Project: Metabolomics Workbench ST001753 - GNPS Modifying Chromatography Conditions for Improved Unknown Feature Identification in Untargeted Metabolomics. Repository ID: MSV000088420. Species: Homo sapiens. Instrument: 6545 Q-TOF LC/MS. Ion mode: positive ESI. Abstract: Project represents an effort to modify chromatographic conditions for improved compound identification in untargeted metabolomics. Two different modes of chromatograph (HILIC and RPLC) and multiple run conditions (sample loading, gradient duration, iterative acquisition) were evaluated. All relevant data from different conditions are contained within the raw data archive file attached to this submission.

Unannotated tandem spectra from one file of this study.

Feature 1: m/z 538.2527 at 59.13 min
{{538.2487, 100%} {520.3222, 13%} {520.2462, 8%} {502.2272, 6%} {184.0715, 6%} {104.1061, 5%} {477.1982, 4%} {389.7602, 3%} {440.3067, 3%} {506.1213, 2%} {225.0253, 2%} {100.1102, 2%} {244.0632, 2%} {413.2166, 2%}}

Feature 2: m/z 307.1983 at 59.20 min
{{55.0541, 100%} {119.0870, 98%} {67.0545, 94%} {57.0696, 86%} {43.0540, 76%} {63.0067, 75%} {69.0693, 75%} {145.0986, 73%} {131.0841, 71%} {149.1286, 68%} {289.1711, 68%} {252.1734, 67%} {121.0995, 66%} {109.0999, 66%}}

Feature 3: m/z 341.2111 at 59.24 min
{{157.1011, 100%} {69.0698, 87%} {43.0542, 87%} {161.1292, 67%} {83.0857, 64%} {117.0692, 64%} {139.0705, 60%} {295.1544, 59%} {213.9894, 58%} {99.0797, 57%} {225.1271, 53%} {75.0448, 53%} {277.1792, 52%} {111.9973, 50%}}

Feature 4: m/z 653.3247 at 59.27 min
{{653.3212, 100%} {56.0491, 22%} {283.2624, 20%} {104.0554, 18%} {593.2836, 17%} {279.2082, 15%} {343.1541, 15%} {343.0882, 14%} {315.1265, 14%} {237.1445, 14%} {477.2853, 14%} {218.1134, 13%} {610.2507, 12%} {267.1547, 12%}}

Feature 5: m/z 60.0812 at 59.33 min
{{44.0502, 100%} {43.0185, 20%} {45.0571, 18%} {42.0339, 13%} {60.0813, 10%}}

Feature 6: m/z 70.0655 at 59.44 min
{{70.0656, 100%} {42.0341, 49%} {68.0488, 20%} {40.2572, 6%} {42.0581, 1%}}

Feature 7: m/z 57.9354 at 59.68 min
{{57.9351, 100%} {42.0351, 14%} {43.0417, 1%} {41.0395, 1%}}

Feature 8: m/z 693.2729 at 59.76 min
{{693.2715, 100%} {531.2207, 21%} {361.0740, 21%} {648.1721, 6%} {584.2547, 5%} {684.9562, 5%} {646.6357, 4%} {333.1970, 3%} {307.1173, 3%} {118.1197, 3%} {129.1037, 3%} {532.2076, 3%} {355.1814, 3%} {675.3431, 2%}}

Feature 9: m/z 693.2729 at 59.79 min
{{693.2702, 100%} {531.2178, 24%} {361.0741, 8%} {181.1186, 5%} {199.0196, 5%} {362.0744, 4%} {355.1755, 4%} {154.0926, 4%} {309.1790, 3%} {314.2094, 2%} {401.1604, 2%} {532.2150, 2%} {613.4198, 2%} {647.3026, 2%}}

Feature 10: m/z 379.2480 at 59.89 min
{{379.2462, 100%} {137.1333, 29%} {137.0598, 26%} {140.9966, 25%} {72.0799, 24%} {198.0304, 24%} {233.1195, 23%} {121.0324, 23%} {147.1172, 22%} {91.0527, 22%} {361.2372, 21%} {191.1430, 20%} {88.9765, 19%} {335.2579, 19%}}

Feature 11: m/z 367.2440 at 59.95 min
{{367.2414, 100%} {119.0863, 25%} {55.0184, 24%} {187.1442, 21%} {191.1424, 21%} {201.1207, 20%} {276.8902, 19%} {181.1178, 19%} {263.1278, 18%} {303.2306, 17%} {229.1542, 17%} {349.1388, 17%} {181.1460, 17%} {81.0697, 16%}}

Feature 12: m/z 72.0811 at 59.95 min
{{72.0815, 100%} {42.0345, 45%} {44.0503, 44%} {55.9579, 37%} {57.0573, 23%} {55.9337, 19%} {56.0486, 13%} {55.0551, 9%} {41.2049, 5%}}

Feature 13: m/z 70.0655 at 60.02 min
{{70.0655, 100%} {53.0387, 15%} {43.0536, 6%} {53.0651, 1%} {53.0791, 1%}}

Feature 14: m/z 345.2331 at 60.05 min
{{327.1958, 100%} {81.0695, 93%} {327.2274, 83%} {95.0859, 75%} {109.1018, 72%} {121.1020, 69%} {157.1031, 65%} {215.1058, 58%} {71.0860, 55%} {147.1155, 55%} {177.1630, 52%} {157.0651, 52%} {143.0697, 51%} {51.9402, 50%}}

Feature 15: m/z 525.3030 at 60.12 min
{{349.2695, 100%} {525.2990, 61%} {332.2590, 8%} {350.2727, 8%} {202.0748, 6%} {465.0730, 6%} {505.0372, 6%} {217.0343, 6%} {349.2310, 6%} {236.0219, 6%} {397.2566, 6%} {493.2142, 5%} {319.2980, 5%} {405.2425, 5%}}

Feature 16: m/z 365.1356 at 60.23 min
{{365.1404, 100%} {69.0767, 22%} {86.1040, 20%} {207.1435, 20%} {229.2037, 18%} {100.0303, 17%} {319.1081, 13%} {249.0906, 12%} {347.1554, 12%} {85.0729, 12%} {171.0112, 11%} {205.0914, 10%} {333.2114, 10%} {121.1089, 10%}}

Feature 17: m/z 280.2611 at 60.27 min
{{149.0449, 100%} {55.0717, 95%} {56.0671, 91%} {150.0477, 86%} {95.1056, 82%} {67.0727, 54%} {262.2732, 45%} {81.0892, 42%} {83.1046, 34%} {69.0883, 34%} {82.0851, 31%} {58.0466, 26%} {250.2749, 25%} {235.1926, 24%}}

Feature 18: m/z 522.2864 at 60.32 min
{{504.2911, 100%} {486.2812, 95%} {148.0249, 48%} {397.2910, 44%} {505.2920, 18%} {487.2859, 17%} {346.2278, 11%} {398.2920, 5%} {379.2812, 5%} {361.2708, 4%} {327.2132, 4%} {328.2141, 3%} {339.2913, 3%}}

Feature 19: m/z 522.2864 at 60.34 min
{{504.2921, 100%} {486.2803, 77%} {397.2896, 49%} {148.0248, 39%} {505.2947, 14%} {487.2823, 12%} {328.2210, 6%} {346.2290, 5%} {398.2934, 4%} {347.2767, 3%}}

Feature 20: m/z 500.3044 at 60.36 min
{{464.3005, 100%} {339.2889, 15%} {465.3044, 14%} {126.0437, 11%} {321.2769, 6%} {215.2024, 4%} {354.1928, 4%} {208.0848, 3%} {203.1656, 3%} {229.2161, 3%} {229.1815, 3%} {482.3128, 3%} {135.1369, 3%} {203.1987, 2%}}

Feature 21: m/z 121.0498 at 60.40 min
{{65.0481, 100%} {94.0498, 41%} {93.0441, 19%} {67.0387, 18%} {79.0630, 5%} {77.0480, 5%} {91.0633, 3%}}

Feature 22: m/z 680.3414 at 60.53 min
{{680.3375, 100%} {504.3077, 45%} {505.3112, 4%} {104.1085, 4%} {612.2325, 3%} {333.1099, 3%} {165.1300, 2%} {333.1386, 2%} {352.1170, 2%} {663.1494, 2%} {505.3452, 2%} {370.1783, 2%} {508.5117, 2%} {316.0963, 2%}}

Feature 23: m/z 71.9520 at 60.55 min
{{71.9517, 100%} {44.0500, 95%} {42.0348, 94%} {56.0494, 67%} {57.0576, 35%} {55.9565, 34%} {55.9346, 23%} {41.0387, 15%} {70.0655, 14%} {40.2962, 5%} {43.1356, 3%} {42.0598, 3%} {43.9664, 3%}}

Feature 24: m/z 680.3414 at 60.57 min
{{680.3378, 100%} {504.3087, 22%} {617.2549, 11%} {512.1950, 8%} {531.2025, 8%} {654.7004, 8%} {45.0351, 7%} {487.2557, 6%} {159.0290, 6%} {454.2560, 5%} {104.1054, 5%} {572.2511, 5%} {529.1439, 5%} {509.1397, 4%}}

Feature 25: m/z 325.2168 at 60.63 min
{{183.1125, 100%} {133.0983, 96%} {81.0686, 74%} {93.0714, 73%} {211.1496, 72%} {105.0341, 65%} {135.0803, 65%} {225.1190, 62%} {223.1267, 61%} {143.0865, 56%} {140.9626, 54%} {129.0696, 54%} {171.1147, 54%} {43.0174, 54%}}

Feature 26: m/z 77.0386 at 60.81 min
{{50.0154, 100%} {58.9943, 71%} {60.0030, 61%} {51.0220, 18%} {51.8199, 10%} {59.0313, 3%} {60.0320, 2%}}

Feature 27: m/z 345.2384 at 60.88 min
{{55.0551, 100%} {61.0401, 79%} {81.0699, 74%} {183.1125, 73%} {227.1759, 70%} {147.1127, 68%} {173.1228, 65%} {327.2339, 58%} {101.0599, 58%} {197.1283, 56%} {93.0700, 55%} {271.8093, 53%} {272.2050, 52%} {96.9367, 52%}}

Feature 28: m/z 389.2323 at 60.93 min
{{389.2283, 100%} {300.1177, 23%} {91.0221, 20%} {353.2069, 19%} {307.2017, 17%} {279.2047, 16%} {357.2016, 15%} {133.1024, 15%} {123.1161, 15%} {161.1334, 14%} {258.0235, 14%} {356.0964, 13%} {177.0364, 13%} {353.8149, 12%}}

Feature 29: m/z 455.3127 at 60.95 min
{{455.3131, 100%} {345.2016, 10%} {347.2127, 10%} {95.0857, 9%} {161.1317, 8%} {437.2357, 7%} {437.2841, 7%} {69.0708, 7%} {279.2281, 7%} {333.0721, 7%} {206.0528, 5%} {199.0176, 5%} {357.2324, 5%} {205.0486, 5%}}

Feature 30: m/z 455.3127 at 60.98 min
{{455.3109, 100%} {201.1643, 17%} {109.0992, 16%} {100.1124, 15%} {191.1035, 13%} {191.1819, 12%} {437.2012, 12%} {177.1105, 11%} {271.0055, 11%} {133.0636, 10%} {349.1773, 10%} {190.1637, 10%} {201.0929, 10%} {149.1316, 10%}}
